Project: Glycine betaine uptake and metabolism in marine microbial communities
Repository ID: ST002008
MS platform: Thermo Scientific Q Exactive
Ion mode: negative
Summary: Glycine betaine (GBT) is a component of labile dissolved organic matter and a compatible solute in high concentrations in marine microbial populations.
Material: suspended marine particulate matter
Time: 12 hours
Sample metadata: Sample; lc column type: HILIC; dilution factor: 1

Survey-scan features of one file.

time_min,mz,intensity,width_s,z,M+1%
10.31,79.956,1.7e5,16,-,-
10.31,76.990,1.4e5,14,-,-
10.33,60.979,2.6e5,28,-,-
10.33,168.835,1.2e5,7,-,-
10.33,157.011,1.2e5,27,-,-
10.33,135.944,1.1e5,12,-,-
10.33,125.034,9.1e4,6,-,-
10.36,61.027,3.4e5,52,-,-
10.40,60.869,8.7e5,8,-,-
10.40,195.051,1.1e5,9,-,-
10.42,60.957,2.7e5,9,-,-
10.44,107.024,2.2e5,15,-,-
10.44,92.049,1.9e5,65,-,-
10.44,97.039,1.8e5,6,-,-
10.44,110.035,1.6e5,12,-,-
10.44,165.040,1.3e5,19,-,-
10.44,193.014,1.1e5,7,-,-
10.47,174.076,5.0e5,10,-,-
10.47,186.078,1.6e5,5,-,-
10.47,404.558,1.6e5,10,-,-
10.47,173.082,1.4e5,14,-,-
10.50,61.027,3.0e5,9,-,-
10.51,60.967,1.0e6,10,-,-
10.51,61.001,1.0e6,10,-,-
10.51,217.048,2.3e5,10,-,-
10.51,162.959,1.3e5,11,-,-
10.53,60.957,3.3e5,9,-,-
10.54,253.093,9.8e5,14,1,12
10.54,246.930,1.1e5,15,-,-
10.56,114.935,2.5e5,29,-,-
10.56,115.002,9.1e4,6,-,-
10.57,90.970,7.7e5,61,-,-
10.57,189.076,3.8e5,13,-,-
10.57,91.021,3.5e5,91,-,-
10.57,170.832,2.6e5,5,-,-
10.57,227.842,2.3e5,23,-,-
10.57,289.069,1.4e5,7,-,-
10.57,100.003,1.1e5,20,-,-
10.59,345.130,1.9e5,10,-,-
10.59,199.170,1.4e5,17,-,-
10.60,118.050,1.2e5,5,-,-
10.62,61.036,3.6e5,12,-,-
10.63,61.005,2.3e5,26,-,-
10.65,92.024,9.0e5,4,-,-
10.65,68.013,7.9e5,5,-,-
10.65,134.035,7.0e5,4,-,-
10.65,82.029,6.8e5,5,-,-
10.65,82.040,6.8e5,5,-,-
10.65,131.035,6.8e5,9,-,-
10.65,130.040,6.5e5,4,-,-
10.65,148.051,6.4e5,11,-,-
10.65,120.055,6.4e5,4,-,-
10.65,136.050,5.3e5,5,-,-
10.65,150.066,5.3e5,6,-,-
10.65,157.051,5.0e5,9,-,-
10.65,121.051,4.7e5,11,-,-
10.65,105.045,4.7e5,7,-,-
10.65,123.055,4.6e5,14,-,-
10.65,111.055,4.6e5,5,-,-
10.65,159.066,4.6e5,13,-,-
10.65,163.061,4.5e5,6,-,-
10.65,171.067,4.5e5,5,-,-
10.65,175.061,4.4e5,10,-,-
10.65,81.044,4.3e5,5,-,-
10.65,110.035,4.2e5,4,-,-
10.65,133.051,4.0e5,9,-,-
10.65,107.024,4.0e5,5,-,-
10.65,118.040,3.9e5,12,-,-
10.65,122.035,3.7e5,5,-,-
10.65,124.050,3.6e5,5,-,-
10.65,99.019,3.5e5,5,-,-
10.65,138.066,3.4e5,4,-,-
10.65,95.024,3.2e5,16,-,-
10.65,187.061,3.0e5,13,-,-
10.65,147.067,2.9e5,15,-,-
10.65,90.008,2.8e5,5,-,-
10.65,125.034,2.4e5,8,-,-
10.65,149.046,2.2e5,10,-,-
10.65,97.039,2.1e5,8,-,-
10.65,227.840,2.0e5,6,-,-
10.65,121.040,1.8e5,9,-,-
10.65,137.035,1.8e5,8,-,-
10.65,293.176,1.5e5,10,-,-
10.65,75.993,1.4e5,8,-,-
10.66,65.013,7.0e5,5,-,-
10.66,194.905,4.4e5,29,-,-
10.66,186.078,2.7e5,11,-,-
10.66,198.078,1.5e5,10,-,-
10.68,60.957,3.0e5,10,-,-
10.68,210.931,2.3e5,11,-,-
10.68,100.039,1.3e5,17,-,-
10.68,162.077,1.0e5,7,-,-
10.69,174.954,4.0e5,17,-,-
10.69,164.034,1.5e5,52,-,-
10.71,404.559,1.9e5,8,-,-
10.71,87.019,1.8e5,5,-,-
10.71,102.055,1.6e5,40,-,-
10.71,135.029,1.4e5,18,-,-
10.71,116.933,1.3e5,29,-,-
10.72,80.915,5.8e5,7,-,-
10.72,208.934,5.7e5,5,-,-
10.72,346.872,5.3e5,5,-,-
10.74,310.902,2.6e5,10,-,-
10.74,177.077,2.1e5,14,-,-
10.74,129.029,8.5e4,7,-,-
10.75,95.979,8.9e5,25,-,-
10.75,173.957,6.8e5,16,-,-
10.75,65.013,6.6e5,5,-,-
10.75,78.966,1.5e5,9,-,-
10.75,77.968,1.3e5,5,-,-
10.77,100.984,3.2e5,191,-,-
10.77,194.939,2.8e5,15,-,-
10.77,134.959,2.6e5,22,-,-
10.77,292.892,2.1e5,13,-,-
10.77,96.959,1.6e5,29,-,-
10.77,233.924,1.1e5,11,-,-
10.78,232.924,6.9e5,15,-,-
10.78,227.842,2.6e5,7,-,-
10.78,156.942,2.2e5,35,-,-
10.80,96.976,6.2e5,18,-,-
10.80,155.946,2.4e5,16,-,-
10.80,75.993,2.0e5,39,-,-
10.83,337.906,6.2e5,173,-,-
10.83,195.050,3.4e5,7,-,-
10.83,114.935,2.0e5,5,-,-
10.83,148.961,1.4e5,6,-,-
10.83,152.970,1.0e5,7,-,-
10.86,61.003,5.6e5,5,-,-
10.86,138.019,1.7e5,40,-,-
10.86,191.056,1.6e5,13,-,-
10.88,227.839,2.3e5,6,-,-
10.88,213.073,1.8e5,4,-,-
10.88,214.080,1.6e5,48,-,-
10.89,61.017,8.9e5,4,-,-
10.89,60.967,8.8e5,6,-,-
10.89,60.869,6.1e5,18,-,-
10.91,78.918,6.2e5,5,-,-
10.91,80.915,6.1e5,5,-,-
10.91,76.990,1.9e5,47,-,-
10.91,114.935,1.9e5,7,-,-
10.91,105.935,1.2e5,6,-,-
10.94,68.013,6.7e5,4,-,-
10.94,82.040,6.7e5,6,-,-
10.94,92.024,6.1e5,4,-,-
10.94,82.029,5.2e5,11,-,-
10.94,111.055,4.4e5,6,-,-
10.94,136.050,4.0e5,10,-,-
10.94,124.050,3.9e5,5,-,-
10.94,97.039,3.1e5,6,-,-
10.94,110.035,2.4e5,9,-,-
10.94,125.034,2.1e5,8,-,-
10.94,121.039,1.8e5,8,-,-
10.95,117.928,1.1e5,11,-,-
10.97,203.092,1.2e5,6,-,-
10.98,145.051,1.0e6,4,-,-
10.98,131.035,8.3e5,4,-,-
10.98,130.040,6.2e5,6,-,-
10.98,118.040,6.2e5,4,-,-
10.98,157.051,5.8e5,7,-,-
10.98,148.051,5.6e5,8,-,-
10.98,121.051,5.5e5,4,-,-
10.98,105.045,5.3e5,4,-,-
10.98,134.035,5.3e5,7,-,-
10.98,120.056,5.1e5,7,-,-
10.98,171.067,5.0e5,4,-,-
10.98,163.062,4.6e5,7,-,-
10.98,133.051,4.2e5,7,-,-
10.98,150.066,4.0e5,10,-,-
10.98,186.078,3.7e5,7,-,-
10.98,198.078,2.9e5,7,-,-
10.98,147.067,2.8e5,6,-,-
10.98,61.027,2.7e5,17,-,-
10.98,146.071,2.4e5,5,-,-
10.98,162.066,2.2e5,9,-,-
10.98,189.077,2.1e5,16,-,-
10.98,96.055,1.8e5,9,-,-
10.98,177.077,1.6e5,7,-,-
11.00,173.045,1.0e5,13,-,-
11.03,61.017,7.0e5,5,-,-
11.03,101.023,1.8e5,32,-,-
11.03,560.876,1.6e5,10,-,-
11.03,213.072,1.5e5,10,-,-
11.05,71.013,1.6e5,6,-,-
11.06,100.003,1.4e5,9,-,-
11.08,88.039,1.7e5,33,-,-
11.08,222.915,1.1e5,11,-,-
11.09,80.010,1.8e5,99,-,-
11.09,63.999,1.7e5,6,-,-
11.11,80.915,1.3e5,17,-,-
11.11,177.040,1.0e5,6,-,-
11.12,88.003,2.1e5,10,-,-
11.14,91.058,5.1e5,12,-,-
11.14,61.037,2.0e5,7,-,-
11.15,89.023,1.2e5,35,-,-
11.17,155.058,7.4e5,18,-,-
11.17,181.014,3.5e5,12,-,-
11.17,148.961,1.6e5,19,-,-
11.19,60.973,1.9e5,10,-,-
11.19,134.959,1.3e5,11,-,-
11.19,172.976,1.2e5,30,-,-
11.20,129.091,1.5e5,26,-,-
11.22,60.957,3.6e5,32,-,-
11.22,339.904,3.1e5,36,-,-
11.23,227.838,2.1e5,30,-,-
11.23,61.010,1.9e5,22,-,-
11.23,60.978,1.7e5,9,-,-
11.23,100.039,1.4e5,13,-,-
11.26,130.040,1.9e5,10,-,-
11.26,191.056,1.5e5,11,-,-
11.29,120.056,6.4e5,5,-,-
11.29,60.869,6.1e5,7,-,-
11.29,131.035,5.8e5,5,-,-
11.29,121.051,5.6e5,7,-,-
11.29,92.024,5.3e5,10,-,-
11.29,105.045,4.4e5,7,-,-
11.29,118.040,4.3e5,12,-,-
11.29,186.078,4.0e5,8,-,-
11.29,171.067,4.0e5,12,-,-
11.29,157.051,3.9e5,7,-,-
11.29,175.061,3.4e5,14,-,-
11.29,312.130,3.3e5,11,-,-
11.29,107.043,3.3e5,24,-,-
11.29,150.066,3.1e5,14,-,-
11.29,147.067,2.7e5,7,-,-
11.29,149.046,2.2e5,8,-,-
11.29,144.056,1.9e5,16,-,-
11.29,177.077,1.5e5,10,-,-
11.29,146.071,1.4e5,10,-,-
11.29,93.008,1.3e5,9,-,-
11.32,145.061,4.8e5,12,-,-
11.32,187.062,1.4e5,7,-,-
11.32,173.082,1.1e5,7,-,-
11.32,89.013,1.1e5,6,-,-
11.34,280.104,2.3e5,10,-,-
11.34,85.028,1.3e5,12,-,-
11.34,88.003,1.2e5,10,-,-
11.35,97.039,2.2e5,6,-,-
11.35,102.055,1.4e5,14,-,-
11.35,108.019,1.3e5,7,-,-
11.37,145.051,7.2e5,18,-,-
11.37,180.957,2.5e5,31,-,-
11.37,138.066,2.2e5,24,-,-
11.37,111.019,1.6e5,7,-,-
11.37,287.125,1.3e5,8,-,-
11.38,331.115,3.8e5,9,-,-
11.38,114.935,2.9e5,38,-,-
11.38,243.099,2.0e5,14,-,-
11.38,116.933,1.2e5,11,-,-
11.38,238.948,1.2e5,5,-,-
11.40,135.944,9.9e4,16,-,-
11.41,60.869,7.4e5,11,-,-
11.41,61.027,3.4e5,30,-,-
11.44,115.039,1.7e5,36,-,-
11.44,157.011,1.1e5,17,-,-
11.44,89.023,1.1e5,8,-,-
11.46,246.930,1.5e5,44,-,-
11.46,80.916,1.3e5,9,-,-
11.47,280.905,8.9e4,6,-,-
11.49,91.029,8.2e5,19,-,-
11.49,120.056,6.3e5,5,-,-
11.49,147.067,2.3e5,8,-,-
11.49,173.045,1.4e5,30,-,-
11.49,146.071,9.9e4,6,-,-
11.50,148.051,4.9e5,6,-,-
11.50,122.035,4.5e5,6,-,-
11.50,136.050,3.8e5,7,-,-
11.50,189.077,2.1e5,25,-,-
11.50,96.959,1.4e5,28,-,-
11.54,68.013,6.8e5,7,-,-
11.54,92.024,6.7e5,6,-,-
11.54,163.062,5.8e5,7,-,-
11.54,82.029,5.4e5,7,-,-
11.54,95.024,4.5e5,8,-,-
11.54,134.035,4.0e5,22,-,-
11.54,159.067,3.7e5,10,-,-
11.54,99.019,3.3e5,6,-,-
11.54,162.066,2.2e5,10,-,-
11.54,177.077,2.1e5,11,-,-
11.54,134.071,1.8e5,7,-,-
11.54,129.091,1.3e5,10,-,-
11.57,61.027,3.9e5,18,-,-
11.58,61.114,9.5e5,20,-,-
11.60,256.095,2.1e5,9,-,-
11.60,197.021,1.5e5,8,-,-
11.62,171.006,6.1e5,10,-,-
11.62,61.036,3.0e5,17,-,-
11.62,104.034,2.5e5,5,-,-
11.63,60.978,2.4e5,22,-,-
11.63,61.005,1.9e5,7,-,-
11.63,92.049,1.9e5,80,-,-
11.65,318.096,6.2e5,13,-,-
11.72,213.073,1.7e5,9,-,-
11.72,339.037,1.5e5,8,-,-
11.72,293.176,1.4e5,10,-,-
11.74,560.876,1.5e5,20,-,-
11.74,101.023,1.5e5,15,-,-
11.74,80.916,1.4e5,7,-,-
11.75,128.034,6.3e5,9,-,-
11.75,168.027,3.5e5,11,-,-
11.75,226.018,1.3e5,12,-,-
11.77,102.055,5.3e5,12,-,-
11.77,186.025,2.1e5,14,-,-
11.77,90.008,1.8e5,11,-,-
11.82,165.018,1.0e6,12,-,-
11.82,161.045,4.5e5,16,-,-
11.82,146.071,1.6e5,7,-,-
11.82,100.039,1.4e5,23,-,-
11.83,500.203,2.3e5,8,-,-
11.85,61.027,3.0e5,12,-,-
11.85,375.131,2.0e5,15,-,-
11.86,85.028,2.6e5,37,-,-
11.86,103.998,1.3e5,47,-,-
11.88,211.037,4.6e5,11,-,-
11.88,60.957,3.4e5,29,-,-
11.88,389.126,2.2e5,14,-,-
11.89,341.109,4.0e5,12,-,-
11.89,194.996,1.5e5,12,-,-
11.91,416.145,7.2e5,10,-,-
11.91,352.146,5.3e5,15,-,-
11.91,60.947,4.7e5,79,-,-
11.91,115.075,4.4e5,202,-,-
11.91,60.978,2.6e5,28,-,-
11.91,61.037,1.9e5,12,-,-
11.92,61.006,2.5e5,17,-,-
11.92,72.008,2.0e5,88,-,-
11.94,61.017,9.6e5,5,-,-
11.94,87.044,4.0e5,46,-,-
11.94,375.118,1.3e5,7,-,-
11.94,129.091,1.3e5,13,-,-
11.95,129.018,1.5e5,24,-,-
11.97,171.138,1.4e5,18,-,-
11.98,205.159,1.6e5,53,-,-
12.00,121.051,5.2e5,6,-,-
12.00,131.035,5.1e5,5,-,-
12.00,214.048,4.1e5,11,-,-
12.00,159.067,3.6e5,11,-,-
12.00,123.055,3.2e5,11,-,-
12.00,198.078,3.1e5,6,-,-
12.00,189.077,2.7e5,16,-,-
12.00,144.056,2.2e5,30,-,-
12.00,177.077,2.0e5,18,-,-
12.00,149.046,1.8e5,8,-,-
12.00,172.062,1.6e5,12,-,-
12.02,60.869,6.6e5,8,-,-
12.02,138.066,2.2e5,31,-,-
12.02,88.039,1.1e5,12,-,-
12.02,146.024,9.6e4,6,-,-
12.03,132.029,3.2e5,15,-,-
12.03,138.019,1.2e5,19,-,-
12.05,61.114,8.0e5,12,-,-
12.05,61.027,2.7e5,17,-,-
12.05,190.073,1.1e5,7,-,-
12.06,92.024,4.9e5,10,-,-
12.06,157.051,4.0e5,11,-,-
12.06,160.061,1.6e5,14,-,-
12.08,91.029,7.4e5,16,-,-
12.08,61.017,4.7e5,11,-,-
12.08,105.935,1.5e5,31,-,-
12.09,61.016,1.0e6,6,-,-
12.09,61.009,1.7e5,18,-,-
12.09,63.999,1.4e5,4,-,-
12.09,116.933,1.1e5,9,-,-
12.11,147.029,8.6e5,13,-,-
12.11,560.876,1.8e5,9,-,-
12.12,171.015,7.8e5,12,-,-
12.12,77.053,3.4e5,8,-,-
12.12,145.013,1.7e5,18,-,-
12.14,136.051,9.0e5,8,-,-
12.14,65.013,8.9e5,9,-,-
12.14,68.013,8.7e5,5,-,-
12.14,148.051,8.5e5,5,-,-
12.14,92.024,8.5e5,9,-,-
12.14,131.035,7.2e5,10,-,-
12.14,82.029,6.6e5,9,-,-
12.14,122.035,5.7e5,9,-,-
12.14,81.045,5.6e5,8,-,-
12.14,133.051,5.2e5,6,-,-
12.14,130.040,5.1e5,6,-,-
12.14,95.024,4.8e5,16,-,-
12.14,110.035,4.4e5,17,-,-
12.14,175.062,4.1e5,15,-,-
12.14,186.078,3.6e5,18,-,-
12.14,99.019,3.5e5,18,-,-
12.14,111.055,3.2e5,8,-,-
12.14,101.023,1.6e5,24,-,-
12.15,73.028,3.6e5,25,-,-
12.15,61.037,1.8e5,15,-,-
12.17,237.124,1.3e5,6,-,-
12.18,125.034,2.6e5,10,-,-
12.18,90.008,1.6e5,12,-,-
12.21,82.040,6.2e5,9,-,-
12.21,60.957,3.4e5,55,-,-
12.21,227.837,2.1e5,18,-,-
12.21,80.915,1.6e5,12,-,-
12.23,181.014,4.1e5,14,-,-
12.25,61.006,1.9e5,6,-,-
12.25,222.914,1.3e5,10,-,-
12.25,162.959,1.2e5,33,-,-
12.26,60.974,1.6e5,22,-,-
12.26,205.159,1.6e5,39,-,-
